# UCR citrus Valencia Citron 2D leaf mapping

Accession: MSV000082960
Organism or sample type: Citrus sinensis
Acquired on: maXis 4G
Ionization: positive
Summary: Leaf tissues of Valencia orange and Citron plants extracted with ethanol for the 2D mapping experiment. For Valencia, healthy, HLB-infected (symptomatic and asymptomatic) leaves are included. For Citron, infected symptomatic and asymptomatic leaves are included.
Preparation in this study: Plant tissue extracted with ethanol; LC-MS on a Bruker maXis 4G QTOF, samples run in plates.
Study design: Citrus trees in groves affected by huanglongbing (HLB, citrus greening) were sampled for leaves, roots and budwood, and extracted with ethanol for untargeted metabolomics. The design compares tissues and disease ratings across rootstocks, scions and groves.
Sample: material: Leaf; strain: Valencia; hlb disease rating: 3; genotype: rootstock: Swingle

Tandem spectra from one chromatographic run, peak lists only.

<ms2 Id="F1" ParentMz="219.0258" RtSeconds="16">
<mz>104.070 116.072 144.103 160.097 190.014 190.040 191.049 200.024 203.052 219.026</mz>
<intensity>11 23 17 38 12 10 14 20 8 100</intensity>
</ms2>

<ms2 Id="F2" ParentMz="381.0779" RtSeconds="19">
<mz>118.082 129.017 139.000 147.027 175.023 188.091 193.035 215.017 287.052 381.077</mz>
<intensity>6 22 8 11 9 15 6 7 13 100</intensity>
</ms2>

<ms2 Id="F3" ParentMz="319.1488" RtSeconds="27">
<mz>86.095 132.101 133.059 137.061 138.091 176.037 193.029 193.063 197.036 218.037</mz>
<intensity>22 100 4 4 9 11 7 4 5 4</intensity>
</ms2>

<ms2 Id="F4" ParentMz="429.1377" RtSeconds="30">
<mz>136.057 137.045 160.094 260.106 280.050 305.982 338.086 367.012 427.135 429.140</mz>
<intensity>51 21 40 21 14 15 17 19 14 100</intensity>
</ms2>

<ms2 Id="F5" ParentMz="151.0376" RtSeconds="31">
<mz>100.025 110.009 121.061 122.022 122.050 123.042 128.017 132.000 146.031 151.035</mz>
<intensity>9 13 20 9 12 40 15 10 49 100</intensity>
</ms2>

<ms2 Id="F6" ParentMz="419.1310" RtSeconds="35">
<mz>85.028 127.039 145.049 185.010 203.022 221.033 263.042 286.079 323.063 409.101</mz>
<intensity>39 27 59 22 48 22 42 100 23 79</intensity>
</ms2>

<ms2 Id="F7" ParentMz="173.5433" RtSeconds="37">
<mz>110.973 114.046 128.027 137.029 138.023 148.037 150.029 161.009 162.034 171.041</mz>
<intensity>9 7 13 20 7 8 7 9 27 100</intensity>
</ms2>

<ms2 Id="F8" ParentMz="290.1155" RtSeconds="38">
<mz>141.011 185.057 200.084 201.090 202.101 203.050 244.072 246.127 274.090 290.116</mz>
<intensity>24 7 100 10 5 8 15 15 6 79</intensity>
</ms2>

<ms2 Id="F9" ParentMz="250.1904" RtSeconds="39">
<mz>137.049 162.091 163.095 164.051 171.040 179.120 193.130 233.131 233.168 250.193</mz>
<intensity>8 99 33 9 13 22 11 8 16 100</intensity>
</ms2>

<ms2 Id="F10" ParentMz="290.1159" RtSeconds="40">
<mz>141.009 142.084 143.027 200.084 201.090 202.097 244.074 246.121 274.091 290.119</mz>
<intensity>17 4 4 100 15 5 13 7 5 55</intensity>
</ms2>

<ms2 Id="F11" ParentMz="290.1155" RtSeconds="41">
<mz>141.011 185.063 200.084 201.089 244.072 274.090 290.116</mz>
<intensity>29 4 100 10 11 7 58</intensity>
</ms2>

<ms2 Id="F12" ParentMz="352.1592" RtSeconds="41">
<mz>86.060 127.047 128.068 151.039 226.045 230.104 245.026 248.112 266.122 352.157</mz>
<intensity>29 5 9 5 6 14 6 25 29 100</intensity>
</ms2>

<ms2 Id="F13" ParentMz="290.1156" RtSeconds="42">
<mz>141.011 185.060 200.084 201.092 202.082 244.073 245.080 246.126 274.092 290.115</mz>
<intensity>24 13 100 11 6 17 5 6 6 58</intensity>
</ms2>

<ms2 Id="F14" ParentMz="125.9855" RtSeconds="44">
<mz>79.053 84.959 95.049 102.968</mz>
<intensity>8 100 8 7</intensity>
</ms2>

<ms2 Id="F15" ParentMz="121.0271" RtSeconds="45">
<mz>88.016 96.993 98.994 102.951 103.054 103.989 104.057 104.863 121.028</mz>
<intensity>10 22 8 5 26 7 6 4 100</intensity>
</ms2>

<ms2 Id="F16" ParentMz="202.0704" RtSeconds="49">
<mz>114.055 129.037 138.050 143.039 156.059 177.041 178.055 184.063 184.102 202.072</mz>
<intensity>23 12 11 11 19 12 12 21 17 100</intensity>
</ms2>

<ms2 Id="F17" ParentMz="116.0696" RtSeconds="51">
<mz>75.025 116.070</mz>
<intensity>11 100</intensity>
</ms2>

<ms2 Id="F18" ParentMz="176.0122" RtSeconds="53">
<mz>95.084 106.992 113.040 124.995 127.038 132.043 141.995 152.949 158.959</mz>
<intensity>46 100 52 58 52 60 48 54 44</intensity>
</ms2>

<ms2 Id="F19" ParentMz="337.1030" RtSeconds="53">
<mz>115.056 116.065 166.080 173.040 236.083 256.139 259.103 269.919 274.045 337.107</mz>
<intensity>11 16 10 15 9 9 9 10 12 100</intensity>
</ms2>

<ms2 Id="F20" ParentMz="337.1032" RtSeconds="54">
<mz>129.101 149.978 156.104 161.107 173.044 217.022 243.054 335.120 335.222 337.102</mz>
<intensity>8 7 8 7 43 9 8 8 9 100</intensity>
</ms2>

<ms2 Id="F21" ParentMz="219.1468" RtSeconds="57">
<mz>81.071 105.032 160.075 165.101 176.120 190.030 194.942 203.020 217.066 219.149</mz>
<intensity>7 14 100 8 19 8 11 8 7 58</intensity>
</ms2>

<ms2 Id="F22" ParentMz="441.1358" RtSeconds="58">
<mz>113.059 161.030 203.057 212.103 229.117 237.060 295.100 337.123 439.137 441.134</mz>
<intensity>10 11 12 10 11 12 12 11 15 100</intensity>
</ms2>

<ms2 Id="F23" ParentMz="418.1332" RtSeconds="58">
<mz>108.079 136.073 152.070 170.078 219.087 241.078 374.144 400.120 409.873 418.139</mz>
<intensity>14 7 24 8 5 5 6 6 5 100</intensity>
</ms2>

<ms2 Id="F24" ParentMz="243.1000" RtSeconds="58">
<mz>117.058 127.049 154.047 187.039 187.115 189.057 204.043 219.030 231.960 243.103</mz>
<intensity>13 35 18 13 13 28 19 16 14 100</intensity>
</ms2>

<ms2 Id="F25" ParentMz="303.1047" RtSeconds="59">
<mz>153.018 162.015 185.041 204.992 224.026 245.098 256.069 259.071 259.099 303.106</mz>
<intensity>8 8 8 8 8 7 7 12 20 100</intensity>
</ms2>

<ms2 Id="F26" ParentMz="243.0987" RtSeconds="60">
<mz>86.094 173.063 175.043 178.058 189.052 192.937 200.988 209.944 215.068 243.101</mz>
<intensity>11 20 21 13 15 11 13 20 14 100</intensity>
</ms2>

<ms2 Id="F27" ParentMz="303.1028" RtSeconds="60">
<mz>133.099 147.069 172.075 182.101 210.091 212.085 259.096 269.018 287.107 303.106</mz>
<intensity>6 7 8 7 8 7 25 6 7 100</intensity>
</ms2>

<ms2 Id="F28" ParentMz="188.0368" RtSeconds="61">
<mz>74.953 84.962 132.100 142.083 159.965 163.939 170.027 177.982 181.947 188.039</mz>
<intensity>7 12 9 7 11 13 8 8 8 100</intensity>
</ms2>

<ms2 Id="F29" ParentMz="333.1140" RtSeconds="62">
<mz>149.058 155.030 171.063 214.936 224.009 225.036 248.958 287.057 306.879 333.114</mz>
<intensity>45 9 14 8 7 7 8 7 8 100</intensity>
</ms2>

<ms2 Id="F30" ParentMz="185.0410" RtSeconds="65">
<mz>75.944 84.964 99.963 114.966 124.990 129.996 143.002 160.972 161.973 185.039</mz>
<intensity>10 9 8 13 11 10 12 20 16 100</intensity>
</ms2>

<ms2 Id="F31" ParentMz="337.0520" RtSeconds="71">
<mz>127.036 176.068 276.092 297.016 319.122 320.060 323.005 335.068 335.107 337.052</mz>
<intensity>5 13 7 5 4 6 4 6 6 100</intensity>
</ms2>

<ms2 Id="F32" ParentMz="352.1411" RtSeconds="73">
<mz>130.091 145.034 171.065 176.835 177.956 190.084 191.036 306.107 350.097 352.144</mz>
<intensity>13 14 41 12 12 18 14 14 13 100</intensity>
</ms2>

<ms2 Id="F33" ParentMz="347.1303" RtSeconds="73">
<mz>118.064 171.066 182.082 225.078 226.079 285.129 330.137 339.044 345.146 347.127</mz>
<intensity>6 6 11 22 6 6 5 5 7 100</intensity>
</ms2>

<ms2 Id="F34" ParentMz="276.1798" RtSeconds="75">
<mz>85.026 91.055 110.072 145.049 156.073 214.066 222.052 230.090 234.949 276.178</mz>
<intensity>28 4 6 26 5 4 4 10 4 100</intensity>
</ms2>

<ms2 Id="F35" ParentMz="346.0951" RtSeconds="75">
<mz>121.065 123.046 149.061 152.038 155.067 183.064 213.163 225.075 226.067 344.178</mz>
<intensity>6 16 11 8 6 29 8 100 9 6</intensity>
</ms2>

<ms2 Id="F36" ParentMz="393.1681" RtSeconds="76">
<mz>85.028 128.103 143.032 147.041 171.063 246.078 292.079 308.168 309.173 393.167</mz>
<intensity>8 6 18 7 15 6 6 38 5 100</intensity>
</ms2>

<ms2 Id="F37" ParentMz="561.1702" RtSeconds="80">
<mz>146.059 159.091 188.070 189.073 205.096 206.099</mz>
<intensity>17 4 89 9 100 12</intensity>
</ms2>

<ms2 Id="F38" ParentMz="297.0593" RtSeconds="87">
<mz>86.096 105.032 159.104 163.071 183.077 250.064 280.083 285.075 295.161 297.062</mz>
<intensity>24 100 12 13 13 10 15 10 22 23</intensity>
</ms2>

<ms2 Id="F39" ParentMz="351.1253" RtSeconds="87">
<mz>126.022 127.031 185.098 186.103 190.085 229.084 230.094 307.135 329.126 351.130</mz>
<intensity>13 16 86 36 56 16 32 28 17 100</intensity>
</ms2>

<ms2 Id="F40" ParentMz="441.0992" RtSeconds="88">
<mz>147.043 207.068 261.019 274.071 303.098 397.104 398.110 439.065 439.213 441.099</mz>
<intensity>11 7 7 11 7 22 7 8 9 100</intensity>
</ms2>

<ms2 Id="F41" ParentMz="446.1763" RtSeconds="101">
<mz>85.030 147.039 229.103 247.093 257.103 282.099 283.097 385.116 444.189 446.176</mz>
<intensity>10 17 9 9 62 42 11 9 22 100</intensity>
</ms2>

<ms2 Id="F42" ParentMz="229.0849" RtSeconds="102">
<mz>126.027 169.056 180.057 187.038 211.076 213.052 214.062 216.079 217.076 229.084</mz>
<intensity>4 4 4 10 8 5 12 7 4 100</intensity>
</ms2>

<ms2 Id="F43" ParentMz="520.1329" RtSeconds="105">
<mz>147.045 193.048 194.054 209.039 215.031 331.103 355.102 356.104 371.100 520.134</mz>
<intensity>5 100 14 12 13 8 34 10 6 22</intensity>
</ms2>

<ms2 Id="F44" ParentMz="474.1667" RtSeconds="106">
<mz>127.032 131.105 145.048 163.036 185.100 186.104 230.095 325.097 472.150 474.165</mz>
<intensity>32 63 25 20 25 47 100 22 35 30</intensity>
</ms2>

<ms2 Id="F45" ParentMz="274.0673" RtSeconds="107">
<mz>143.081 162.971 165.088 174.969 184.075 197.075 202.004 208.038 231.103 255.113</mz>
<intensity>70 78 70 80 88 85 100 85 93 72</intensity>
</ms2>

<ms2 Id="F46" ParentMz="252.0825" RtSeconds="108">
<mz>88.037 91.052 134.045 177.050 179.032 188.056 234.078 234.949 237.040 252.082</mz>
<intensity>19 14 100 12 11 11 32 23 12 69</intensity>
</ms2>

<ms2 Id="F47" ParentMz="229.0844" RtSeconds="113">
<mz>91.053 147.041 159.045 169.067 175.040 187.039 211.074 214.058 216.038 229.085</mz>
<intensity>8 18 6 7 23 9 10 10 7 100</intensity>
</ms2>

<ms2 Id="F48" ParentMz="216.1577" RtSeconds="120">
<mz>119.120 133.103 148.096 162.004 168.054 193.055 197.098 199.145 202.984 213.002</mz>
<intensity>73 57 73 53 100 65 55 59 57 69</intensity>
</ms2>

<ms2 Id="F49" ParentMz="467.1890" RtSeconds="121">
<mz>115.039 135.118 153.124 170.125 183.064 245.065 270.226 289.048 465.133 467.190</mz>
<intensity>20 18 24 14 14 26 14 79 25 100</intensity>
</ms2>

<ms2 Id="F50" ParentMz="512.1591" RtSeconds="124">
<mz>175.037 187.039 208.059 229.085 230.088 391.137 392.136</mz>
<intensity>10 7 4 100 16 22 3</intensity>
</ms2>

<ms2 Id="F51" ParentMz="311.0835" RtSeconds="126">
<mz>161.008 164.045 193.049 219.015 237.025 270.058 279.066 288.069 291.028 309.136</mz>
<intensity>5 4 100 5 6 5 15 44 5 5</intensity>
</ms2>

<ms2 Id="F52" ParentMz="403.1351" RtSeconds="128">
<mz>91.054 121.028 155.079 156.087 211.089 227.177 239.093 245.083 401.143 401.272</mz>
<intensity>12 10 100 9 9 13 17 10 15 12</intensity>
</ms2>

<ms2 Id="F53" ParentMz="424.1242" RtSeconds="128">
<mz>115.052 147.083 161.134 176.069 177.073 189.091 245.080 246.083 263.092 422.182</mz>
<intensity>4 3 3 100 5 6 21 5 13 4</intensity>
</ms2>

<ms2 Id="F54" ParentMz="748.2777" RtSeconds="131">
<mz>175.038 193.047 200.104 207.064 218.115 380.169 381.176 586.223 587.235 748.282</mz>
<intensity>7 11 7 28 17 100 14 27 5 79</intensity>
</ms2>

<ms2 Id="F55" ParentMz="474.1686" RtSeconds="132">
<mz>126.024 127.031 175.037 185.097 186.103 203.069 230.095 430.178 431.183 474.167</mz>
<intensity>12 29 6 100 28 32 11 91 22 68</intensity>
</ms2>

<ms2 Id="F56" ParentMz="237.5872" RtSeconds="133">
<mz>127.031 147.042 175.037 186.104 187.037 203.069 204.072 230.094 231.097 232.093</mz>
<intensity>29 3 18 24 9 100 12 54 7 4</intensity>
</ms2>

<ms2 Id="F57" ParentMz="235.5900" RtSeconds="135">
<mz>126.024 127.031 155.084 183.080 185.097 186.104 203.070 211.075 229.089 230.093</mz>
<intensity>14 19 12 17 42 34 100 21 17 55</intensity>
</ms2>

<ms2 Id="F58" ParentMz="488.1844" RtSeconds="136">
<mz>177.127 221.188 241.085 367.111 368.117 428.165 444.194 445.198 446.182 488.185</mz>
<intensity>9 13 20 68 20 12 100 35 21 68</intensity>
</ms2>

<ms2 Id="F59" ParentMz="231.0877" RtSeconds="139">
<mz>158.995 176.040 180.970 182.052 182.969 186.112 188.055 222.043 222.085 231.089</mz>
<intensity>32 50 26 22 26 39 26 23 30 100</intensity>
</ms2>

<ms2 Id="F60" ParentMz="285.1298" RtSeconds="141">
<mz>141.057 161.008 171.023 175.113 192.193 243.052 258.072 268.118 271.050 285.130</mz>
<intensity>2 2 2 2 2 10 4 3 3 100</intensity>
</ms2>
